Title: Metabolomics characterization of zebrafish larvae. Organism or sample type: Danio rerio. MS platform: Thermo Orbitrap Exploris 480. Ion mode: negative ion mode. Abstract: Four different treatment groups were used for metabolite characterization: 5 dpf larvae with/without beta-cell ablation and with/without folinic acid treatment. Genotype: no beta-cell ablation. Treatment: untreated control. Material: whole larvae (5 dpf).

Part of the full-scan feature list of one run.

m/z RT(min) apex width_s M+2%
159.939 4.49 2.4e5 23 -
294.067 4.49 2.3e5 16 -
109.041 4.49 2.2e5 33 -
208.986 4.49 1.9e5 51 -
191.108 4.49 1.8e5 137 -
234.051 4.49 1.2e5 17 -
103.015 4.49 1.2e5 5 -
204.942 4.49 1.1e5 12 -
611.158 4.49 1.1e5 14 -
480.119 4.49 1.0e5 7 -
376.088 4.49 9.5e4 10 -
178.037 4.49 8.9e4 9 -
849.547 4.49 7.3e4 16 -
297.092 4.49 6.6e4 16 -
338.074 4.49 6.5e4 13 -
228.000 4.50 4.3e5 41 -
229.997 4.50 1.5e5 35 -
161.936 4.50 1.2e5 19 -
158.940 4.50 5.8e4 13 -
99.009 4.51 5.1e5 8 -
145.027 4.51 5.4e4 12 -
80.002 4.52 1.2e5 99 -
226.012 4.54 5.6e4 33 -
122.025 4.55 1.4e5 13 -
129.042 4.55 9.4e4 15 -
120.020 4.55 8.4e4 12 -
117.019 4.55 7.4e4 11 -
564.344 4.57 5.5e4 14 -
99.009 4.58 6.4e5 3 -
294.102 4.59 2.3e5 16 -
185.082 4.59 6.1e4 14 -
895.560 4.60 6.6e4 27 -
138.988 4.61 7.4e4 14 -
206.068 4.61 6.7e4 14 -
79.030 4.62 4.1e5 12 -
196.045 4.62 1.2e5 24 -
346.046 4.63 5.1e5 10 4
862.561 4.63 5.6e4 25 -
406.067 4.67 5.1e5 14 -
104.025 4.67 3.1e5 6 -
303.003 4.67 2.3e5 12 -
189.004 4.69 7.5e4 31 -
105.017 4.70 7.9e4 18 -
121.016 4.70 7.3e4 8 -
174.013 4.72 5.7e4 42 -
111.009 4.74 3.4e5 18 -
142.999 4.74 2.9e5 35 -
85.030 4.74 2.8e5 40 -
391.033 4.74 2.4e5 3 -
468.101 4.74 1.5e5 14 -
846.548 4.74 1.4e5 30 -
145.014 4.74 1.3e5 41 -
103.004 4.74 1.3e5 58 -
760.492 4.74 8.2e4 23 -
407.070 4.74 7.8e4 13 -
486.111 4.74 7.7e4 24 -
219.015 4.74 7.3e4 27 -
196.994 4.74 7.0e4 6 -
315.003 4.74 6.9e4 14 -
347.027 4.74 6.7e4 20 -
484.096 4.74 6.7e4 9 -
237.055 4.74 5.7e4 22 -
217.017 4.74 5.4e4 4 -
88.004 4.76 4.1e5 8 -
129.019 4.77 6.0e5 40 -
112.988 4.77 3.2e5 31 -
254.015 4.77 2.8e5 42 -
189.034 4.77 1.5e5 25 -
295.067 4.77 1.1e5 35 -
377.055 4.77 9.3e4 15 -
79.030 4.78 4.4e5 6 -
191.020 4.78 3.2e5 50 -
216.015 4.78 3.1e5 13 -
104.025 4.78 3.1e5 7 -
95.025 4.78 2.7e5 48 -
200.998 4.78 1.1e5 17 -
210.983 4.78 7.1e4 24 -
234.026 4.85 2.3e5 28 -
294.062 4.85 1.2e5 6 -
103.015 4.85 1.0e5 26 -
294.067 4.85 8.7e4 3 -
83.014 4.85 6.0e4 31 -
237.025 4.86 8.3e4 30 -
150.067 4.87 4.0e5 16 -
151.040 4.87 1.6e5 60 -
343.098 4.87 1.0e5 11 -
765.576 4.87 6.8e4 18 -
79.030 4.88 5.1e5 11 -
116.929 4.88 4.1e5 12 -
109.041 4.88 2.5e5 20 -
104.043 4.88 1.9e5 71 -
71.014 4.88 1.5e5 30 -
149.064 4.88 9.4e4 15 -
91.004 4.88 6.9e4 24 -
197.046 4.88 5.7e4 50 -
172.098 4.91 4.6e5 18 -
104.025 4.91 2.9e5 18 -
263.140 4.91 8.1e4 12 -
786.508 4.92 3.4e5 27 -
133.060 4.92 1.6e5 14 -
349.098 4.92 1.5e5 30 -
762.576 4.92 1.3e5 18 -
837.525 4.92 1.0e5 27 -
106.078 4.92 7.1e4 16 -
188.952 4.92 6.5e4 55 -
481.246 4.92 6.5e4 28 -
876.569 4.92 5.3e4 33 -
202.066 4.93 5.8e4 33 -
324.060 4.97 4.5e5 31 -
278.090 4.97 4.4e5 28 -
871.560 4.97 3.8e5 25 -
171.066 4.97 3.7e5 22 -
875.562 4.97 1.3e5 20 -
281.109 4.97 1.3e5 20 -
323.062 4.97 1.3e5 12 -
164.035 4.97 8.9e4 18 -
111.020 4.97 8.4e4 19 -
127.001 4.97 8.2e4 50 -
155.010 4.99 1.8e5 15 -
354.048 4.99 8.1e4 10 -
109.986 5.00 9.9e4 80 -
162.021 5.01 4.7e5 14 -
109.041 5.01 2.3e5 12 -
874.560 5.01 2.2e5 24 -
787.511 5.01 1.8e5 27 -
117.028 5.01 1.2e5 15 -
119.035 5.01 9.4e4 24 -
244.175 5.01 9.3e4 22 -
888.576 5.01 8.3e4 22 -
116.929 5.02 4.0e5 8 -
88.004 5.03 4.4e5 27 -
161.017 5.03 6.4e4 14 -
87.045 5.03 6.0e4 14 -
257.206 5.07 5.7e4 17 -
96.960 5.09 2.0e5 4 -
103.015 5.09 8.7e4 16 -
79.030 5.16 4.9e5 17 -
148.062 5.16 5.6e4 21 -
99.009 5.17 4.7e5 5 -
109.041 5.17 3.0e5 3 -
171.008 5.17 2.2e5 15 -
141.020 5.17 1.2e5 19 -
173.005 5.17 1.1e5 18 -
143.039 5.17 1.1e5 4 -
143.046 5.17 1.1e5 21 -
220.065 5.17 6.3e4 20 -
218.963 5.17 5.8e4 10 -
228.062 5.17 5.4e4 17 -
282.252 5.19 6.2e4 56 -
293.052 5.20 9.6e4 12 -
227.104 5.20 7.3e4 21 -
192.990 5.20 5.8e4 14 -
85.029 5.25 1.8e5 3 -
107.054 5.25 1.1e5 14 -
302.057 5.25 6.0e4 12 -
291.099 5.26 5.8e4 28 -
103.015 5.28 9.4e4 4 -
181.072 5.29 9.4e4 18 -
143.039 5.30 1.4e5 14 -
143.033 5.32 5.3e5 18 -
589.176 5.32 4.9e5 9 -
172.958 5.32 4.3e5 3 -
220.084 5.32 3.2e5 29 -
235.046 5.32 3.0e5 37 -
330.061 5.32 2.4e5 10 36
178.072 5.32 2.2e5 18 -
180.034 5.32 1.5e5 10 -
279.039 5.32 1.5e5 18 -
194.906 5.32 1.5e5 3 -
99.030 5.32 1.5e5 15 -
745.570 5.32 1.3e5 20 -
352.043 5.32 1.2e5 5 -
232.925 5.32 1.1e5 10 -
216.053 5.32 9.8e4 7 -
357.080 5.32 9.0e4 7 -
314.209 5.32 8.5e4 7 -
180.013 5.32 7.8e4 7 -
171.043 5.32 7.3e4 12 -
230.065 5.32 7.3e4 14 -
761.582 5.32 7.1e4 7 -
245.114 5.32 6.8e4 22 -
480.119 5.32 6.6e4 7 -
204.023 5.32 6.6e4 14 -
452.105 5.32 6.3e4 10 -
239.078 5.32 6.1e4 10 -
171.030 5.32 6.0e4 14 -
113.989 5.32 5.9e4 19 -
833.544 5.32 5.6e4 36 -
196.994 5.32 5.4e4 4 -
104.025 5.33 3.6e5 28 -
103.044 5.33 5.6e4 5 -
136.028 5.34 1.1e5 14 -
79.030 5.35 5.4e5 7 -
116.929 5.35 4.7e5 33 -
109.041 5.35 2.5e5 24 -
252.063 5.35 9.3e4 13 -
362.072 5.35 6.9e4 13 -
182.075 5.35 6.3e4 12 -
195.087 5.35 5.6e4 14 -
141.989 5.36 1.4e5 11 -
